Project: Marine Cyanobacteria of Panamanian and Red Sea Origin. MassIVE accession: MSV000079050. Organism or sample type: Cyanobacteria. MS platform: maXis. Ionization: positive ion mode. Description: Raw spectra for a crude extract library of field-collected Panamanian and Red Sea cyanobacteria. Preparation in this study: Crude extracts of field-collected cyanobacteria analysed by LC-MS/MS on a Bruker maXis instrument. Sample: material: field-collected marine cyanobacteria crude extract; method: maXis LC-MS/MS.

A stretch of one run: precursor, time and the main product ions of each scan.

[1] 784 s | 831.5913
831.5999: 1000, 719.4747: 109, 267.0870: 82, 285.0958: 52, 829.5906: 51, 720.4701: 49,
295.1230: 29, 221.0778: 28, 607.3578: 27, 249.0797: 23, 236.1523: 22, 572.4862: 22,
828.2375: 20, 734.5844: 20, 488.2932: 19, 226.1696: 18, 256.1252: 17, 721.4851: 17,
244.1700: 17, 194.0773: 16, 239.1429: 16, 277.1064: 16, 195.1066: 16, 463.2988: 16,
317.1593: 15, 533.3536: 15, 268.0940: 15, 320.1561: 15

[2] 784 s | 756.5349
756.5394: 1000, 320.1501: 347, 236.1507: 130, 122.0956: 117, 584.3922: 110, 472.2677: 107,
274.1441: 107, 696.5176: 100, 302.1394: 95, 256.1333: 91, 313.2754: 86, 496.3640: 72,
711.3714: 71, 752.6397: 71, 321.1532: 67, 585.3906: 65, 644.4177: 58, 498.3807: 54,
314.2775: 53, 753.6339: 53, 480.3699: 53, 474.3693: 50, 497.3739: 48, 712.3801: 47,
754.6428: 47, 261.2184: 47, 645.4133: 42, 317.1743: 41

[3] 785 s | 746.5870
709.3808: 1000, 746.5909: 541, 484.3614: 312, 744.5377: 308, 710.3873: 269, 486.3793: 262,
251.0923: 244, 233.0805: 204, 252.0963: 203, 468.3647: 193, 688.5029: 185, 496.3689: 140,
743.5336: 139, 693.3366: 119, 269.1024: 111, 498.3759: 111, 711.3803: 110, 236.1534: 103,
554.4031: 97, 480.3672: 94, 424.2642: 93, 487.3813: 92, 576.3751: 92, 450.2779: 91,
743.3696: 89, 488.3998: 88, 666.5159: 86, 743.7277: 86

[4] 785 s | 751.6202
709.3826: 1000, 320.1486: 632, 751.6246: 534, 711.3773: 420, 710.3862: 415, 500.3932: 303,
748.5292: 283, 712.3804: 261, 696.5137: 239, 749.5351: 239, 302.1374: 215, 274.1444: 210,
644.4099: 196, 246.1487: 179, 584.3924: 176, 313.2723: 166, 563.4169: 159, 450.2836: 154,
252.0926: 133, 554.4047: 129, 338.1568: 114, 118.1226: 113, 251.0903: 113, 256.1360: 104,
472.2728: 101, 694.3508: 101, 335.2553: 99, 591.5046: 94

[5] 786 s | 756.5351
756.5387: 1000, 320.1502: 342, 584.3917: 172, 696.5192: 158, 644.4125: 126, 472.2691: 126,
321.1529: 114, 302.1385: 99, 697.5204: 75, 256.1343: 74, 585.3978: 65, 292.1549: 64,
496.3605: 64, 645.4139: 54, 274.1436: 50, 246.1495: 47, 236.1502: 44, 752.6367: 38,
711.3812: 33, 754.6396: 30, 165.0514: 29, 712.3813: 29, 122.0944: 28, 228.1402: 28,
229.1306: 28, 322.1541: 28, 497.3657: 25, 698.5228: 24

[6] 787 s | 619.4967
619.5021: 1000, 617.4651: 238, 617.4168: 230, 169.0026: 82, 501.3886: 78, 574.4222: 75,
617.5938: 51

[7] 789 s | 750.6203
750.6262: 1000, 748.5358: 447, 709.3794: 391, 320.1519: 303, 748.5968: 303, 747.5950: 256,
711.3818: 212, 562.4114: 209, 274.1438: 162, 710.3821: 158, 146.1176: 153, 746.5909: 148,
748.6580: 147, 696.5132: 146, 747.5103: 145, 644.4105: 135, 500.3932: 130, 256.1374: 128,
236.1473: 124, 488.3937: 112, 338.1739: 111, 689.5248: 108, 712.3775: 102, 472.2742: 101,
471.4130: 94, 450.2797: 92, 302.1391: 90, 499.3798: 90

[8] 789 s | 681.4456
681.4487: 1000, 289.1418: 730, 290.1432: 113, 677.6168: 59, 667.5641: 58, 279.1563: 56,
678.6041: 52, 218.1351: 51, 678.4388: 47, 678.1359: 43, 291.1539: 40, 556.3273: 40,
679.4558: 39

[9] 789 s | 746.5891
746.5945: 1000, 709.3796: 512, 236.1521: 292, 498.3806: 195, 251.0949: 185, 486.3803: 182,
488.3952: 178, 710.3798: 174, 144.1003: 167, 744.5414: 162, 487.3823: 154, 228.0864: 148,
743.5295: 140, 478.3527: 139, 667.5327: 139, 396.2753: 132, 330.1510: 129, 678.6078: 128,
484.3674: 119, 562.4081: 119, 182.0835: 114, 442.2643: 104, 744.5848: 104, 146.1160: 103,
281.8511: 103, 320.1498: 102, 466.3495: 93, 620.4834: 93

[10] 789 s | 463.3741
463.3788: 1000, 461.4041: 191, 460.2868: 96, 419.0547: 78, 461.2557: 73

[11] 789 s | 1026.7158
1026.7253: 1000, 372.1863: 108, 336.1580: 106, 966.7070: 94, 418.1879: 88, 354.1757: 75,
1022.7681: 73, 1024.7025: 65, 373.1815: 64, 291.1622: 61, 317.1954: 59, 914.5884: 59,
742.4578: 46, 969.6320: 46, 344.1758: 44, 419.1943: 44, 400.1741: 42, 968.6946: 39,
382.1621: 38, 401.1745: 38

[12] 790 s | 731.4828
321.1684: 1000, 731.4852: 838, 433.3081: 405, 322.1700: 218, 434.3107: 155, 472.3631: 146,
236.1486: 120, 729.5648: 109, 474.3745: 59, 498.3772: 51, 323.1778: 46, 320.1495: 42,
124.0845: 41, 435.3090: 40, 122.0964: 38, 480.3711: 37, 237.1463: 35, 256.1317: 33,
377.3190: 32, 450.2885: 32, 473.3638: 31, 499.3974: 31, 123.0903: 30, 727.6249: 30,
274.1432: 28, 430.2438: 28, 495.2696: 28, 128.1079: 28

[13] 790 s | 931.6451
931.6486: 1000, 928.6856: 604, 929.6835: 303, 323.1148: 294, 871.6231: 172, 287.0904: 108,
305.1009: 99, 277.1037: 93, 565.2758: 85, 759.5044: 82, 872.6313: 77, 306.1054: 72,
868.6609: 72, 324.1166: 66, 262.1154: 49, 259.0932: 41, 362.1633: 41, 869.6651: 41,
489.3095: 39, 873.6311: 38, 927.6768: 36, 241.0837: 32, 869.6148: 32, 261.1104: 32,
566.2867: 32, 501.3212: 30, 811.6100: 30, 653.2977: 30

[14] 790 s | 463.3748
463.3783: 1000, 461.3152: 110, 461.3997: 67, 461.3667: 52

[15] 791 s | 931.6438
931.6494: 1000, 323.1136: 460, 928.6839: 408, 929.6879: 356, 871.6254: 211, 305.1031: 204,
277.1081: 157, 565.2838: 112, 872.6262: 111, 324.1172: 94, 259.0962: 87, 287.0933: 87,
566.2853: 77, 261.1151: 66, 927.6641: 60, 819.5300: 57, 868.6653: 52, 362.1624: 51,
759.5032: 49, 869.6550: 49, 306.1087: 44, 873.6377: 42, 699.4816: 40, 241.0844: 38,
567.2859: 36, 760.5021: 36, 363.1631: 35, 820.5329: 35

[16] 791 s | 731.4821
321.1690: 1000, 731.4882: 978, 433.3085: 457, 236.1500: 245, 729.5612: 201, 322.1710: 178,
472.3617: 174, 727.6304: 104, 473.3637: 94, 320.1480: 87, 434.3123: 86, 498.3854: 85,
474.3766: 80, 728.6380: 76, 607.3842: 63, 128.1074: 56, 476.3841: 54, 664.5918: 52,
488.3887: 48, 713.4846: 48, 429.2408: 44, 123.1004: 43, 435.3229: 42, 365.2631: 41,
378.3279: 40, 475.3873: 38, 452.3203: 36, 124.0949: 35

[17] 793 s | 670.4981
670.5044: 1000, 558.3785: 409, 446.2502: 278, 559.3729: 199, 337.2318: 109, 447.2614: 94,
497.3789: 91, 112.0502: 86, 446.3818: 79, 157.0993: 77, 447.3920: 72, 334.1323: 66,
316.1111: 65, 668.6882: 65, 630.3805: 62, 177.0906: 61, 204.1390: 61, 668.6110: 55

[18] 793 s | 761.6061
498.3814: 1000, 761.6125: 887, 480.3694: 406, 759.2303: 395, 758.2286: 367, 499.3831: 358,
299.0634: 301, 503.1016: 241, 301.0613: 234, 757.5409: 220, 221.0840: 212, 759.5967: 199,
236.1491: 185, 496.3559: 183, 758.5439: 177, 758.5941: 174, 361.0205: 171, 239.0921: 165,
147.0646: 163, 149.0440: 163, 481.3771: 163, 500.3936: 155, 356.0689: 149, 261.1217: 141,
237.1575: 135, 281.0531: 133, 359.0313: 129, 282.0548: 127

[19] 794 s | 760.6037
760.6056: 1000, 498.3773: 885, 281.0486: 283, 236.1514: 269, 499.3790: 234, 481.3718: 161,
758.2231: 136, 297.1101: 133, 359.0306: 133, 221.0871: 126, 758.5925: 123, 299.0569: 112,
436.3773: 112, 431.0797: 109, 480.3716: 105, 286.0052: 98, 149.0439: 91, 300.0587: 91,
460.9407: 90, 229.7580: 87, 147.0690: 85, 288.8078: 84, 538.3487: 83, 207.0259: 81,
357.0660: 81, 302.0670: 80, 496.3759: 80, 429.0849: 71

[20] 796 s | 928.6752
928.6813: 1000, 323.1115: 915, 305.0991: 800, 259.1055: 610, 871.6295: 595, 306.1111: 440,
390.1866: 395, 872.6118: 385, 607.2506: 335, 925.6238: 310, 890.6716: 305, 288.0952: 290,
276.1319: 240, 261.1209: 230, 324.1214: 225, 565.2969: 220, 811.5928: 215, 277.0960: 210,
655.2823: 205, 869.6420: 205, 453.2654: 200, 760.4863: 200, 759.5270: 195, 341.1238: 190

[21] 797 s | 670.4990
670.5031: 1000, 558.3768: 316, 446.2534: 151, 559.3785: 135, 447.2540: 54, 122.0953: 36,
204.1487: 33, 560.3759: 33, 668.6166: 31, 447.3792: 31, 211.1023: 29, 334.1253: 27,
199.0657: 26, 503.3429: 26, 668.5015: 25, 429.2607: 23, 448.2606: 22, 558.4704: 22,
428.2556: 21

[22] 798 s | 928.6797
928.6827: 1000, 323.1136: 398, 871.6229: 181, 305.1037: 168, 872.6365: 158, 926.6671: 157,
565.2782: 154, 566.2853: 145, 324.1158: 124, 287.0951: 107, 868.6635: 103, 277.1047: 90,
362.1634: 87, 819.5264: 80, 259.0955: 67, 869.6489: 66, 334.1595: 65, 816.5658: 65,
653.2983: 64, 306.1060: 59, 462.2969: 58, 857.7120: 57, 867.6677: 56, 380.1798: 55,
241.0828: 53, 400.2467: 53, 365.1191: 52, 820.5166: 52

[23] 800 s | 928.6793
323.1118: 1000, 928.6841: 993, 926.6694: 499, 871.6257: 417, 565.2817: 407, 277.1062: 344,
305.1008: 331, 287.0887: 322, 566.2828: 290, 868.6620: 235, 362.1599: 208, 324.1150: 201,
653.3007: 194, 699.4766: 160, 872.6258: 150, 811.6157: 145, 122.0971: 144, 869.6491: 141,
759.4988: 139, 607.2587: 135, 259.1019: 134, 400.2448: 134, 844.5809: 133, 341.1263: 130,
816.5634: 125, 870.6252: 119, 243.0987: 117, 477.3177: 117

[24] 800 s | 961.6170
959.6732: 1000, 961.6210: 812, 958.6624: 756, 349.1272: 385, 367.1399: 181, 898.6394: 176,
406.1868: 152, 902.6089: 134, 901.6084: 125, 303.1184: 115, 847.5685: 114, 424.1994: 110,
957.6564: 109, 339.1061: 107, 297.1548: 98, 351.1381: 94, 404.1696: 93, 838.6055: 93,
313.1153: 88, 388.1635: 82, 136.1071: 80, 236.1783: 76, 959.2125: 75, 291.2243: 74,
423.2040: 73, 331.1147: 70, 257.1162: 69, 109.0763: 68

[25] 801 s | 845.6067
845.6104: 1000, 843.6083: 468, 842.6370: 120, 734.5054: 116, 733.4881: 110, 784.5942: 106,
621.3520: 99, 499.3837: 97, 783.5685: 97, 605.4608: 94, 279.0885: 86, 235.0975: 84,
843.5366: 81, 735.5179: 76, 585.9983: 75, 682.6268: 75, 375.2815: 71, 498.3793: 71,
586.5085: 71, 587.5325: 70, 519.4417: 68, 160.1374: 66, 172.1090: 66, 324.1450: 64,
392.2006: 64, 282.1579: 63, 389.9274: 63, 445.0493: 62

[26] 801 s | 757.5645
498.3793: 1000, 236.1503: 278, 499.3814: 202, 757.5677: 188, 480.3666: 164, 144.0997: 60,
237.1528: 56, 481.3727: 51, 515.3895: 41, 500.3819: 36, 645.4476: 34, 496.3711: 30,
371.1063: 29, 755.6335: 25, 436.3729: 21, 162.1119: 21

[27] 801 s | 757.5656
498.3777: 1000, 236.1494: 375, 757.5681: 292, 499.3827: 271, 480.3658: 145, 237.1529: 67,
515.3861: 52, 144.1025: 46, 431.2525: 42, 481.3684: 34, 500.3831: 32, 645.4436: 31,
281.0489: 27, 200.1279: 25, 432.2363: 25, 355.0718: 25, 162.1117: 24, 496.3645: 24,
371.0975: 22, 754.6454: 21

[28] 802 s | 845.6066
845.6085: 1000, 843.6057: 394, 733.4797: 106, 734.4758: 91, 735.5197: 80, 279.0875: 77,
297.0963: 62, 305.1532: 59, 518.2634: 58, 586.5068: 55, 565.2408: 50, 843.5113: 50,
235.0957: 48, 621.3750: 48, 673.4637: 48, 604.4833: 45, 135.9678: 42, 146.0602: 41,
515.3607: 41, 761.6134: 41, 842.6498: 40, 843.7681: 40, 294.1880: 39, 475.2816: 36,
783.5822: 36, 305.1955: 35, 785.5764: 34, 408.2111: 34

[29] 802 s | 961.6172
961.6164: 1000, 959.6703: 646, 958.6564: 454, 349.1291: 325, 898.6354: 276, 313.1042: 137,
406.1888: 136, 331.1159: 128, 902.6085: 98, 367.1383: 94, 350.1284: 87, 423.1960: 86,
388.1744: 81, 321.1302: 76, 287.1223: 71, 850.5070: 68, 901.6073: 66, 424.1936: 65,
171.1162: 62, 360.1814: 62, 386.1895: 62, 430.2955: 60, 275.1282: 54, 303.1260: 50,
790.4752: 49, 332.1550: 48, 899.6636: 48, 902.6702: 43

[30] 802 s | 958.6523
958.6567: 1000, 349.1304: 350, 331.1204: 189, 901.5825: 162, 956.6483: 134, 303.1215: 131,
406.1846: 123, 405.1786: 122, 789.4797: 113, 367.1339: 109, 423.1955: 101, 786.5283: 101,
360.1741: 98, 332.1201: 96, 368.1340: 94, 321.1327: 91, 902.6022: 88, 370.1748: 81,
955.5978: 80, 389.1852: 74, 898.6211: 72, 954.7391: 72, 955.5217: 72, 841.5703: 71,
784.4976: 70, 146.1119: 69, 390.1706: 67, 719.1528: 67
